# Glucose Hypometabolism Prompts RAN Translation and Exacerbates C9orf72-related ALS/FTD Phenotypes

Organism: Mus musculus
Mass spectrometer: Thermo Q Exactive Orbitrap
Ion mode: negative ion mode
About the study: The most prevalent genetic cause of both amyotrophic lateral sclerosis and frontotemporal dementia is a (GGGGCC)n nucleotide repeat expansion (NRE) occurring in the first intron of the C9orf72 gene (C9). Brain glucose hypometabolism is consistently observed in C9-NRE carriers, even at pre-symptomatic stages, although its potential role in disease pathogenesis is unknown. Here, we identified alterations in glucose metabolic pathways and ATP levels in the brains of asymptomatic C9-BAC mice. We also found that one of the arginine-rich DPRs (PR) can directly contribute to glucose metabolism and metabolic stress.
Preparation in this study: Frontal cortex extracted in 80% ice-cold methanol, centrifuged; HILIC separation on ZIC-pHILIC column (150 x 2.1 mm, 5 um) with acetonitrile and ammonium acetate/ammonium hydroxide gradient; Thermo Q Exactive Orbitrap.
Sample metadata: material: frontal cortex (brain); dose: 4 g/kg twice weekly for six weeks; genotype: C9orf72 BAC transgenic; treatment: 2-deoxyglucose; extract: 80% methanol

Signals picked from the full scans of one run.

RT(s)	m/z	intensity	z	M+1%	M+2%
536	359.039	9.1e4	-	-	-
536	210.932	8.1e4	-	-	-
536	347.026	5.7e4	-	-	-
536	381.031	4.8e4	-	-	-
536	139.007	3.0e4	-	-	-
536	395.047	3.0e4	-	-	-
536	288.909	2.9e4	-	-	-
536	209.934	2.6e4	-	-	-
537	135.971	2.2e5	-	-	-
537	358.987	1.9e5	-	-	-
537	247.057	1.4e5	-	-	-
537	89.002	1.3e5	-	-	-
537	350.109	1.0e5	-	-	-
537	194.906	1.0e5	-	-	-
537	192.023	9.7e4	-	-	-
537	347.097	9.0e4	-	-	-
537	101.036	7.2e4	-	-	-
537	286.912	5.7e4	-	-	-
537	163.061	5.0e4	-	-	-
537	436.965	4.9e4	-	-	-
537	224.804	4.4e4	-	-	-
537	157.014	3.9e4	-	-	-
537	389.049	3.5e4	-	-	-
537	292.946	3.4e4	-	-	-
539	137.036	3.7e5	1	8	-
539	267.025	6.1e4	-	-	-
539	135.031	5.5e4	-	-	-
539	228.009	4.5e4	-	-	-
539	168.078	4.0e4	-	-	-
539	328.964	2.6e4	-	-	-
540	122.025	1.8e5	-	-	-
540	124.985	4.6e4	-	-	-
540	159.102	2.9e4	-	-	-
540	234.158	2.8e4	-	-	-
541	287.067	1.4e5	-	-	-
541	157.050	1.4e5	-	-	-
541	329.018	7.9e4	-	-	-
541	381.009	5.0e4	-	-	-
541	309.101	3.8e4	-	-	-
541	363.023	3.1e4	-	-	-
542	299.007	3.3e5	1	8	-
542	173.093	2.3e5	-	-	-
542	155.046	2.2e5	-	-	-
542	330.932	1.6e5	-	-	-
542	124.954	6.2e4	-	-	-
542	124.998	4.4e4	-	-	-
542	315.039	3.7e4	-	-	-
542	202.969	3.1e4	-	-	-
542	255.096	2.7e4	-	-	-
544	262.769	9.1e4	-	-	-
544	260.772	7.4e4	-	-	-
544	173.082	7.0e4	-	-	-
544	316.034	6.7e4	-	-	-
544	454.911	4.0e4	-	-	-
544	288.980	3.5e4	-	-	-
544	285.045	3.4e4	-	-	-
544	373.056	3.1e4	-	-	-
544	272.100	3.1e4	-	-	-
544	244.067	3.1e4	-	-	-
544	364.937	3.0e4	-	-	-
545	376.934	3.1e5	1	19	13
545	125.991	1.2e5	-	-	-
545	299.956	1.1e5	1	19	-
545	219.045	4.0e4	-	-	-
545	264.767	3.7e4	-	-	-
545	106.981	3.3e4	-	-	-
545	185.118	2.6e4	-	-	-
546	156.991	2.3e5	-	-	-
546	307.071	2.2e5	1	9	-
546	316.953	1.3e5	-	-	-
546	217.048	1.2e5	-	-	-
546	300.953	9.7e4	-	-	-
546	206.994	8.6e4	-	-	-
546	241.093	5.9e4	-	-	-
546	315.003	5.6e4	-	-	-
546	288.998	3.7e4	-	-	-
546	119.030	3.4e4	-	-	-
546	79.957	3.3e4	-	-	-
546	163.004	3.0e4	-	-	-
546	364.984	2.5e4	-	-	-
547	358.700	8.5e4	-	-	-
547	272.972	6.8e4	-	-	-
547	239.040	4.8e4	-	-	-
547	283.036	4.5e4	-	-	-
547	108.996	2.8e4	-	-	-
547	141.023	2.6e4	-	-	-
549	365.076	6.9e4	-	-	-
549	209.969	3.1e4	-	-	-
550	159.030	8.4e4	-	-	-
550	157.062	7.2e4	-	-	-
550	135.031	6.9e4	-	-	-
550	284.949	4.3e4	-	-	-
550	119.040	3.7e4	-	-	-
550	257.176	3.5e4	-	-	-
550	169.062	3.3e4	-	-	-
550	114.031	3.3e4	-	-	-
550	335.065	3.0e4	-	-	-
551	143.108	1.5e5	-	-	-
551	169.087	1.0e5	-	-	-
551	171.139	7.0e4	-	-	-
551	122.033	4.5e4	-	-	-
551	171.020	4.1e4	-	-	-
551	286.942	3.9e4	-	-	-
551	274.886	3.1e4	-	-	-
551	201.088	2.9e4	-	-	-
551	318.780	2.7e4	-	-	-
552	126.900	2.9e5	-	-	-
552	347.076	8.1e4	-	-	-
552	112.040	7.8e4	-	-	-
552	318.916	5.2e4	-	-	-
552	116.973	5.0e4	-	-	-
552	359.099	4.7e4	-	-	-
552	263.012	3.1e4	-	-	-
552	138.031	3.0e4	-	-	-
552	463.012	2.6e4	-	-	-
552	127.102	2.5e4	-	-	-
554	217.836	1.9e5	-	-	-
554	383.114	1.8e5	1	19	-
554	450.639	4.0e4	-	-	-
554	143.021	3.6e4	-	-	-
554	221.078	3.2e4	-	-	-
555	171.066	3.0e5	1	10	12
555	336.979	1.9e5	-	-	-
555	173.057	1.9e5	-	-	-
555	281.099	7.8e4	-	-	-
555	360.837	6.3e4	-	-	-
555	336.943	5.7e4	-	-	-
555	132.982	5.6e4	-	-	-
555	443.644	5.3e4	-	-	-
555	395.944	5.3e4	-	-	-
555	250.145	4.2e4	-	-	-
555	150.056	3.8e4	-	-	-
555	469.021	3.6e4	-	-	-
555	155.071	3.4e4	-	-	-
556	348.990	2.2e5	1	10	-
556	361.013	1.5e5	-	-	-
556	293.122	1.2e5	-	-	-
556	276.799	1.2e5	-	-	-
556	305.023	4.8e4	-	-	-
556	109.992	4.8e4	-	-	-
556	203.023	4.3e4	-	-	-
556	246.981	3.9e4	-	-	-
556	208.908	3.7e4	-	-	-
556	340.924	3.0e4	-	-	-
556	272.927	2.9e4	-	-	-
557	302.867	2.1e5	-	-	-
557	268.032	1.0e5	-	-	-
557	135.031	7.9e4	-	-	-
557	267.072	6.2e4	-	-	-
557	312.870	4.8e4	-	-	-
557	125.044	3.6e4	-	-	-
557	226.830	3.5e4	-	-	-
557	335.958	3.2e4	-	-	-
557	152.072	3.1e4	-	-	-
557	271.105	3.0e4	-	-	-
557	79.735	2.6e4	-	-	-
559	126.909	2.8e5	-	-	-
559	316.916	2.2e5	1	9	-
559	126.911	1.7e5	-	-	-
559	456.825	1.2e5	1	17	25
559	223.020	1.1e5	-	-	-
559	334.963	9.5e4	-	-	-
559	374.970	7.0e4	-	-	-
559	380.714	6.3e4	-	-	-
559	126.914	5.0e4	-	-	-
559	336.899	4.5e4	-	-	-
559	318.948	4.5e4	-	-	-
559	149.024	3.9e4	-	-	-
559	276.932	3.6e4	-	-	-
559	254.961	3.2e4	-	-	-
560	126.900	3.7e5	-	-	-
560	301.870	3.0e5	1	15	-
560	126.868	1.9e5	-	-	-
560	205.083	7.1e4	-	-	-
560	222.893	3.8e4	-	-	-
561	451.011	4.3e4	-	-	-
561	243.124	4.2e4	-	-	-
561	181.009	3.3e4	-	-	-
563	99.006	1.9e5	-	-	-
563	253.093	6.5e4	-	-	-
563	258.921	3.2e4	-	-	-
564	124.040	3.4e5	-	-	-
564	312.823	1.8e5	-	-	-
564	154.947	1.0e5	-	-	-
564	352.105	3.9e4	-	-	-
564	292.946	3.6e4	-	-	-
564	134.025	3.3e4	-	-	-
564	321.081	3.2e4	-	-	-
564	168.066	2.9e4	-	-	-
564	364.985	2.9e4	-	-	-
565	232.925	1.1e5	-	-	-
565	174.955	8.4e4	-	-	-
565	234.999	5.2e4	-	-	-
565	277.051	4.8e4	-	-	-
565	89.029	3.2e4	-	-	-
566	232.979	3.7e5	-	-	-
566	326.961	1.8e5	-	-	-
566	275.054	1.3e5	-	-	-
566	173.957	1.3e5	1	14	-
566	393.080	1.2e5	-	-	-
